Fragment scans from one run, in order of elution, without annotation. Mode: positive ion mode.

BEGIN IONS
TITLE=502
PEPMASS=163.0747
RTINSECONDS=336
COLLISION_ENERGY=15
109.039 418
114.046 999
END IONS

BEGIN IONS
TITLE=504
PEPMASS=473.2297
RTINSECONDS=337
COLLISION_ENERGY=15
105.000 166
117.098 188
123.027 299
128.939 343
137.863 183
139.110 188
141.152 338
149.094 582
155.146 166
164.118 216
164.810 609
171.795 194
172.012 227
181.107 166
216.219 183
232.991 199
251.130 180
262.053 177
268.284 205
275.844 188
284.231 194
294.829 199
322.402 260
326.081 249
341.144 194
344.188 249
347.408 183
360.893 177
394.455 155
396.117 161
398.980 166
412.335 177
414.131 205
464.915 166
471.190 222
473.226 999
END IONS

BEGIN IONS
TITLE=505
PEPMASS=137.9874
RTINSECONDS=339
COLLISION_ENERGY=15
105.850 394
115.052 999
124.071 579
END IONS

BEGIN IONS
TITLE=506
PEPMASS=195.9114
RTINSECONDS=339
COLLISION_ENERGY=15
131.083 999
139.301 949
END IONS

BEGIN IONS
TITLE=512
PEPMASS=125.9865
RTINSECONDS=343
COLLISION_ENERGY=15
103.518 681
114.717 999
END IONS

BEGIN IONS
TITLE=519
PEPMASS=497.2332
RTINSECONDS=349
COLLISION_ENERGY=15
117.034 274
125.164 245
134.974 333
158.955 263
161.951 263
174.933 333
198.960 333
220.930 298
221.017 263
230.929 350
231.011 421
251.101 298
256.880 403
279.089 263
289.136 245
295.012 280
302.045 614
306.023 648
322.040 999
322.734 368
323.042 263
346.978 263
351.917 333
368.863 491
373.931 315
390.008 280
398.352 543
417.964 421
420.953 648
457.029 333
END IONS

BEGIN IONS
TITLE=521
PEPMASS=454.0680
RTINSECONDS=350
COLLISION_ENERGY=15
131.010 50
149.016 30
168.087 40
193.027 31
278.091 999
279.094 127
END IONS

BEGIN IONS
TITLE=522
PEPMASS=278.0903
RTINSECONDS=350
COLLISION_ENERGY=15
103.093 470
106.936 294
133.871 999
135.036 245
135.855 338
140.069 720
144.007 220
150.099 244
151.031 294
155.806 500
161.007 289
164.911 617
168.868 220
169.088 279
170.862 323
171.026 235
172.184 235
176.132 426
185.012 235
185.120 323
207.825 367
216.109 338
219.037 470
224.169 294
241.987 307
253.008 425
255.722 294
265.857 235
265.980 279
END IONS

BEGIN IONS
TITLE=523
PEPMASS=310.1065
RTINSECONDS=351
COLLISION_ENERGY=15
105.036 287
108.013 887
124.012 225
132.031 337
133.024 262
133.060 349
139.017 475
141.007 250
144.012 262
144.060 225
154.016 287
154.112 549
155.965 300
156.027 914
163.929 275
169.030 487
171.058 225
173.006 999
174.042 262
180.038 475
188.003 237
192.041 362
196.915 287
197.036 250
201.067 362
203.032 350
208.024 300
209.811 450
210.807 225
223.046 437
244.067 250
258.023 275
263.067 262
282.070 237
304.710 362
310.108 649
END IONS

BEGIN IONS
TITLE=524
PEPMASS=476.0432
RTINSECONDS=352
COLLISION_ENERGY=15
119.047 333
133.023 444
133.058 481
133.949 462
136.945 570
157.803 574
177.075 444
186.951 351
191.087 666
193.043 629
205.028 351
215.117 611
229.089 426
240.818 796
251.017 574
258.828 500
287.994 518
299.998 370
300.058 571
300.070 730
300.971 389
301.066 333
303.056 426
304.992 444
315.973 629
347.005 333
353.052 999
393.463 444
415.830 759
422.330 407
430.039 592
436.131 333
437.747 351
450.197 351
460.079 592
476.049 444
END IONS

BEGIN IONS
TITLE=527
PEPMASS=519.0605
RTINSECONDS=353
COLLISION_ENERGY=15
180.957 40
198.961 195
343.083 999
344.085 221
344.091 68
345.091 32
519.059 564
END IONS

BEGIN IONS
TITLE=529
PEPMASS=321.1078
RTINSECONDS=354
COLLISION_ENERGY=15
105.037 494
108.995 483
118.037 236
119.051 202
121.066 695
124.985 290
126.055 303
128.022 187
145.053 236
146.014 337
157.055 505
159.068 180
163.026 999
171.021 223
171.911 528
181.031 471
181.047 460
181.061 191
182.994 180
183.057 236
187.051 225
187.084 213
204.994 213
213.097 258
224.948 258
234.022 359
234.969 202
239.103 292
240.299 213
257.112 293
257.119 515
266.945 191
267.095 223
284.959 202
286.102 415
294.041 337
END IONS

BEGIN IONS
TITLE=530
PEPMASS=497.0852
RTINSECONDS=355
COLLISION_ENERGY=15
117.035 302
128.022 56
131.043 55
143.042 308
144.044 41
151.031 40
153.047 48
155.037 46
157.054 158
159.068 290
160.071 68
181.045 90
183.060 134
185.077 41
197.071 91
199.087 262
207.053 48
207.076 47
209.069 58
211.080 56
219.935 48
227.074 60
229.050 58
229.125 40
239.106 722
240.109 51
241.115 38
245.080 52
257.111 999
258.114 241
259.118 101
267.093 38
285.097 747
286.104 84
303.103 211
408.117 63
END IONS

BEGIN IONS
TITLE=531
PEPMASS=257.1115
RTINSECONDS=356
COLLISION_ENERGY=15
116.023 209
119.047 292
120.052 209
131.043 283
132.864 373
141.027 999
143.044 731
144.045 253
147.036 343
157.053 701
169.052 268
173.925 313
175.089 283
184.068 716
186.078 283
197.075 701
200.245 253
END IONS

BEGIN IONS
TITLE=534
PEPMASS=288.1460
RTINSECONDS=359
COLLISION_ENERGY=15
109.073 421
116.073 263
130.967 421
143.050 473
144.068 368
157.027 386
157.062 473
157.859 368
158.069 386
166.034 350
172.153 386
182.051 421
188.067 543
202.084 333
212.988 297
215.056 491
218.955 473
229.085 999
230.093 508
252.835 333
256.283 368
269.131 350
271.086 648
288.145 631
END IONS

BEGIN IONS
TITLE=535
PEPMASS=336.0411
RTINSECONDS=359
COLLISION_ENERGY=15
124.044 223
124.983 234
149.995 191
159.959 223
163.075 244
164.067 159
167.964 180
172.085 510
177.058 308
183.023 287
189.010 213
214.867 500
230.047 457
230.976 223
233.083 191
243.049 191
251.032 202
275.074 159
289.289 531
301.022 149
307.116 191
311.251 170
336.042 999
END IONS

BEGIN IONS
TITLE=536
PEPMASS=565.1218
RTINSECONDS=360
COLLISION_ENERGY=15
165.050 89
171.074 64
191.038 64
227.937 73
238.922 103
256.854 89
288.057 114
300.997 91
324.995 121
329.093 84
330.096 68
351.069 494
351.771 64
354.992 103
358.985 388
359.990 75
374.007 175
376.013 68
389.017 147
389.030 662
389.083 71
389.345 55
390.043 64
390.054 73
391.028 103
392.008 62
399.010 71
422.707 139
482.747 132
491.005 93
503.073 107
507.357 64
527.056 999
527.516 68
528.078 132
543.185 59
END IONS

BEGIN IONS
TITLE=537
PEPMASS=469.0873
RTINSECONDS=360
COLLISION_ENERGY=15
137.063 115
140.984 35
165.050 999
243.079 66
261.083 52
293.102 60
END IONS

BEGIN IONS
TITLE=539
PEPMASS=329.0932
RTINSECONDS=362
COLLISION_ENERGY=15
105.042 578
107.060 855
116.948 500
123.031 552
128.031 855
128.157 473
129.038 605
133.069 999
141.032 461
146.036 552
147.008 552
150.876 736
164.832 447
165.032 486
166.923 473
196.249 552
199.064 868
203.062 947
206.058 592
209.014 500
209.078 671
209.159 565
213.037 697
213.812 526
218.244 447
221.034 473
231.812 526
238.070 460
240.884 526
241.016 486
245.292 526
265.090 605
269.956 723
288.880 697
292.960 960
298.940 565
END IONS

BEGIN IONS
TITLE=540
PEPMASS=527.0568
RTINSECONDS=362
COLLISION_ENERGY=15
140.984 463
148.985 250
194.109 259
197.083 343
199.064 324
201.120 398
213.106 278
234.939 333
249.062 315
255.145 713
260.269 417
269.127 250
277.126 352
298.146 565
314.096 269
315.155 463
317.128 306
321.939 250
323.172 407
331.830 472
333.051 259
351.075 963
352.070 704
353.084 463
366.941 259
378.857 361
406.171 343
434.193 398
460.355 398
470.407 343
476.723 315
490.250 537
496.555 278
515.018 472
527.052 999
527.064 427
END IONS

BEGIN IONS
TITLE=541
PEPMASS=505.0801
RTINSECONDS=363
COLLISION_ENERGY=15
147.007 557
147.081 392
155.047 354
161.022 303
175.032 291
175.967 443
196.061 455
200.069 392
221.959 291
233.023 569
236.212 417
247.038 379
252.088 405
259.058 291
259.975 316
268.971 430
282.054 367
292.731 379
293.084 498
312.090 379
327.036 354
329.077 367
329.092 999
330.096 835
331.986 632
333.023 316
343.343 430
349.094 405
369.990 607
414.988 961
420.954 480
422.061 392
423.015 303
424.010 316
466.039 473
486.116 316
END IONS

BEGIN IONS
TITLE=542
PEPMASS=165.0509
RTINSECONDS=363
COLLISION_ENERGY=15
127.007 574
136.003 999
147.303 553
153.766 383
END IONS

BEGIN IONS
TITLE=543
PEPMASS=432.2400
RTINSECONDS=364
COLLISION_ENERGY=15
107.024 408
115.027 526
121.066 355
125.974 513
128.953 315
135.047 408
141.034 327
148.085 260
151.952 263
159.074 289
163.072 381
163.113 394
164.995 315
166.041 328
174.093 381
175.101 999
179.062 355
179.943 315
180.058 289
197.086 289
203.095 460
203.129 276
205.018 301
210.112 513
216.972 355
216.984 670
227.015 381
237.020 329
237.047 276
242.019 263
244.915 329
320.980 670
345.016 302
347.101 263
350.712 302
350.993 473
END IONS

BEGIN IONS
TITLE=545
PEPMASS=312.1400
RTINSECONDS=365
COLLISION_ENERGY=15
105.044 35
123.087 607
124.090 81
129.045 21
133.068 46
144.066 156
151.076 70
156.038 29
162.072 22
253.081 230
254.084 23
312.140 999
END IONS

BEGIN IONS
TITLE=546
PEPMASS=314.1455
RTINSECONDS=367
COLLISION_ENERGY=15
103.966 648
107.044 491
121.015 263
125.073 368
129.019 421
137.919 263
141.016 368
145.044 403
161.064 312
165.005 280
172.023 666
177.058 771
186.914 386
187.001 417
187.036 543
191.007 386
193.007 491
193.022 333
193.069 421
196.011 400
197.054 298
200.952 999
201.954 263
207.038 368
209.984 280
210.010 347
213.045 368
226.745 438
241.003 473
252.005 526
253.089 421
266.096 386
269.084 683
286.937 421
310.075 876
310.953 491
END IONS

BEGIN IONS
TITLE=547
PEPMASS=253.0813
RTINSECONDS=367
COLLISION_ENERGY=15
107.037 227
119.019 208
123.006 307
129.019 643
131.031 692
135.026 247
141.014 158
145.044 999
151.017 623
151.862 218
153.007 198
155.023 594
156.031 208
157.038 564
159.052 226
162.071 148
165.003 242
165.009 84
169.913 435
171.047 237
173.068 603
178.055 168
179.001 396
181.034 185
187.072 425
189.049 168
195.040 188
199.071 228
208.013 218
210.006 208
210.948 218
214.009 247
219.012 237
223.017 257
END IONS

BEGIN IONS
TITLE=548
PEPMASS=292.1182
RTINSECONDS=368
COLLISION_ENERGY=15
108.037 999
121.052 338
131.033 354
133.049 516
145.048 242
151.061 628
157.002 367
157.042 451
163.014 387
165.006 387
166.012 338
170.003 370
171.048 368
172.158 790
173.066 644
175.038 354
176.982 322
177.096 258
186.022 354
188.992 242
191.008 452
191.014 448
193.022 774
194.036 435
195.980 838
197.920 564
198.965 741
209.052 354
213.007 516
214.938 242
223.056 322
225.038 500
227.055 306
237.062 451
251.076 387
254.041 322
END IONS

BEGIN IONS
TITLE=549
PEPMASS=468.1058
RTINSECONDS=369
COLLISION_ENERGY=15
133.048 288
143.030 651
151.015 288
159.052 439
165.076 954
166.207 515
176.012 257
178.008 318
198.944 454
202.992 363
209.049 272
210.016 379
221.042 363
230.947 560
235.010 787
238.095 757
239.084 545
241.794 636
241.971 424
246.975 348
268.986 484
290.055 848
290.936 348
291.041 303
291.058 999
292.079 272
295.072 333
295.093 257
310.073 272
311.075 363
313.091 288
337.935 515
346.994 348
411.972 257
414.977 394
428.994 288
END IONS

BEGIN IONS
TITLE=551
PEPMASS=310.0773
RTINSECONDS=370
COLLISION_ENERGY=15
102.998 70
103.012 49
105.028 382
108.001 61
113.144 45
115.923 52
121.053 365
122.055 63
123.031 78
123.068 395
131.032 103
133.050 108
143.831 53
144.045 619
145.045 66
149.037 93
149.042 42
151.052 154
156.015 92
156.987 103
162.047 67
179.095 53
192.937 59
212.188 49
223.975 44
250.149 44
251.027 243
251.045 47
253.035 66
253.043 145
254.045 48
265.998 60
274.096 67
300.099 49
308.032 59
310.077 999
END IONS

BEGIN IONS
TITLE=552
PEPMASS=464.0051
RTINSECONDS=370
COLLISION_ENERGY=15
115.009 111
137.005 178
142.993 170
159.053 31
159.990 74
160.996 65
165.105 75
170.974 60
170.978 47
173.066 37
175.006 115
187.973 42
189.017 43
202.989 999
203.992 187
288.044 733
289.048 62
300.073 38
430.241 33
460.220 61
464.003 49
END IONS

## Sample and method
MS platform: Waters SYNAPT G2-S
